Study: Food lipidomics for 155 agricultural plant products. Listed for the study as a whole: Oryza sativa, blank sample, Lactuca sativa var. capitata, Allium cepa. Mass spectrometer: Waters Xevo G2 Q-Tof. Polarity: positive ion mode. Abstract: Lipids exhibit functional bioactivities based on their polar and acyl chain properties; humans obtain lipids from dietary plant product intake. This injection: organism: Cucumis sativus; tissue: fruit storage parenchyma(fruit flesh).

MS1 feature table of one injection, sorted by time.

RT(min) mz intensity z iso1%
0.28 181.090 8.4e2 - -
0.28 165.057 5.5e2 - -
0.28 371.149 5.5e2 - -
0.28 393.045 4.8e2 - -
0.28 593.181 4.5e2 - -
0.28 150.055 4.2e2 - -
0.28 258.125 3.9e2 - -
0.29 382.092 7.4e2 - -
0.29 309.080 7.0e2 - -
0.29 166.055 6.8e2 - -
0.29 183.104 6.7e2 - -
0.29 115.040 6.3e2 - -
0.29 235.084 4.4e2 - -
0.29 207.052 4.3e2 - -
0.29 197.117 3.6e2 - -
0.31 169.060 1.3e3 - -
0.31 188.073 1.2e3 - -
0.31 156.077 9.4e2 - -
0.31 159.077 8.4e2 - -
0.31 399.140 7.8e2 - -
0.31 271.148 4.8e2 - -
0.32 305.118 8.2e2 - -
0.32 247.049 6.5e2 - -
0.32 279.093 3.8e2 - -
0.32 176.104 3.7e2 - -
0.33 349.092 6.7e2 - -
0.33 163.131 4.1e2 - -
0.33 213.115 3.8e2 - -
0.34 172.135 8.7e2 - -
0.34 231.165 7.0e2 - -
0.34 201.151 6.5e2 - -
0.34 197.002 5.5e2 - -
0.34 209.154 3.6e2 - -
0.34 211.132 3.2e2 - -
0.34 171.156 4.3e2 - -
0.34 246.173 4.3e2 - -
0.34 213.150 4.0e2 - -
0.34 153.127 3.9e2 - -
0.34 237.147 3.2e2 - -
0.35 213.145 6.1e2 - -
0.35 207.162 5.3e2 - -
0.35 355.170 4.0e2 - -
0.35 291.200 4.7e2 - -
0.35 109.101 3.7e2 - -
0.36 391.283 4.2e2 - -
0.36 471.224 3.5e2 - -
0.36 155.977 3.3e2 - -
0.36 128.110 4.3e2 - -
0.36 213.110 3.9e2 - -
0.37 215.165 9.1e2 - -
0.37 170.129 6.6e2 - -
0.37 227.168 4.9e2 - -
0.37 199.167 4.1e2 - -
0.37 307.191 4.4e2 - -
0.38 226.185 1.1e3 - -
0.38 190.957 7.8e2 - -
0.38 163.073 6.0e2 - -
0.38 214.186 4.1e2 - -
0.38 466.265 3.8e2 - -
0.38 257.174 3.5e2 - -
0.38 241.145 3.4e2 - -
0.39 188.954 5.3e2 - -
0.39 215.160 1.1e3 - -
0.39 203.055 5.8e2 - -
0.40 170.129 7.1e2 - -
0.40 195.138 6.3e2 - -
0.40 325.189 5.4e2 - -
0.40 269.142 4.4e2 - -
0.40 169.134 4.1e2 - -
0.41 293.208 6.5e2 - -
0.41 149.025 3.9e2 - -
0.41 307.195 3.6e2 - -
0.41 187.127 3.4e2 - -
0.42 144.982 6.9e2 - -
0.42 114.096 3.8e2 - -
0.43 228.197 7.6e2 - -
0.44 197.003 7.3e2 1 17
0.44 130.051 7.0e2 - -
0.44 199.135 6.8e2 - -
0.45 187.129 3.3e2 - -
0.45 147.933 8.9e2 - -
0.45 450.267 3.9e2 - -
0.46 181.123 8.9e2 - -
0.46 291.194 6.9e2 - -
0.46 422.231 6.5e2 - -
0.47 188.960 8.0e2 - -
0.47 286.142 7.1e2 - -
0.47 149.023 6.2e2 - -
0.47 170.125 9.1e2 - -
0.48 422.238 7.6e2 - -
0.48 190.963 6.0e2 - -
0.48 450.267 3.9e2 - -
0.48 155.974 3.6e2 - -
0.48 190.959 8.6e2 - -
0.48 409.228 6.4e2 - -
0.49 293.209 3.8e2 - -
0.49 199.134 7.5e2 - -
0.49 197.084 3.6e2 - -
0.50 171.152 7.1e2 - -
0.50 139.121 6.0e2 - -
0.50 287.135 4.7e2 - -
0.51 149.025 3.7e2 - -
0.51 293.215 3.3e2 - -
0.51 349.241 4.0e2 - -
0.52 423.239 4.5e2 - -
0.52 147.929 9.4e2 - -
0.52 125.109 3.3e2 - -
0.53 311.226 3.9e2 - -
0.53 199.131 9.5e2 - -
0.53 275.202 6.8e2 - -
0.53 309.206 5.7e2 - -
0.53 197.080 5.1e2 - -
0.53 374.192 4.9e2 - -
0.54 228.194 4.2e2 - -
0.54 291.198 4.0e2 - -
0.54 374.187 3.8e2 - -
0.55 291.194 5.0e2 - -
0.55 309.214 3.7e2 - -
0.55 196.999 6.6e2 - -
0.56 155.972 3.7e2 - -
0.56 255.158 7.0e2 - -
0.56 413.177 5.3e2 - -
0.56 128.108 3.9e2 - -
0.56 195.140 3.8e2 - -
0.57 409.211 3.6e2 - -
0.57 249.207 1.2e3 - -
0.57 197.083 4.3e2 - -
0.58 275.203 5.7e2 - -
0.58 169.135 3.7e2 - -
0.59 436.256 1.3e3 - -
0.59 255.162 5.8e2 - -
0.59 190.957 8.6e2 - -
0.59 423.243 8.6e2 1 15
0.59 293.214 4.6e2 - -
0.60 450.275 6.4e2 - -
0.60 464.289 5.1e2 - -
0.60 328.248 5.1e2 - -
0.60 300.160 3.5e2 - -
0.61 147.934 7.5e2 - -
0.62 182.987 4.7e2 - -
0.62 197.000 7.4e2 - -
0.62 293.208 5.9e2 - -
0.62 129.101 3.7e2 - -
0.63 183.146 3.2e2 - -
0.63 171.150 9.2e2 - -
0.63 147.930 8.6e2 - -
0.63 227.205 5.2e2 - -
0.64 197.003 8.3e2 - -
0.64 129.105 3.7e2 - -
0.64 144.983 5.7e2 - -
0.64 464.286 4.0e2 - -
0.65 188.961 4.7e2 - -
0.65 293.215 4.5e2 - -
0.65 225.197 1.1e3 - -
0.65 279.102 4.0e2 - -
0.66 436.252 7.2e2 - -
0.68 423.238 6.4e2 - -
0.69 155.109 3.7e2 - -
0.69 169.137 3.2e2 - -
0.70 171.152 8.5e2 - -
0.70 388.201 3.5e2 - -
0.71 213.148 3.8e2 - -
0.71 197.002 7.3e2 - -
0.71 182.988 5.9e2 - -
0.71 155.117 3.3e2 - -
0.72 288.293 6.6e2 - -
0.72 328.248 6.2e2 - -
0.72 181.120 3.5e2 - -
0.72 294.216 3.6e2 - -
0.73 155.977 4.4e2 - -
0.73 199.135 3.9e2 - -
0.73 146.981 3.5e2 - -
0.73 182.984 4.1e2 - -
0.73 311.220 3.7e2 - -
0.73 149.024 3.4e2 - -
0.74 293.213 5.7e2 - -
0.74 188.964 4.2e2 - -
0.74 213.183 4.0e2 - -
0.74 149.933 9.9e2 - -
0.74 155.105 4.1e2 - -
0.74 268.192 4.0e2 - -
0.75 235.173 3.8e2 - -
0.76 181.124 4.3e2 - -
0.76 217.104 3.7e2 - -
0.77 391.290 4.4e2 - -
0.77 328.253 3.9e2 - -
0.77 436.255 3.5e2 - -
0.79 182.985 3.6e2 - -
0.79 147.931 6.9e2 - -
0.80 188.959 1.0e3 - -
0.82 207.157 3.9e2 - -
0.82 230.244 3.5e2 - -
0.82 197.003 6.9e2 - -
0.82 267.186 5.5e2 - -
0.82 199.171 4.4e2 - -
0.82 213.182 3.2e2 - -
0.83 436.261 3.8e2 - -
0.83 227.064 3.6e2 - -
0.83 170.130 6.0e2 - -
0.83 182.985 3.3e2 - -
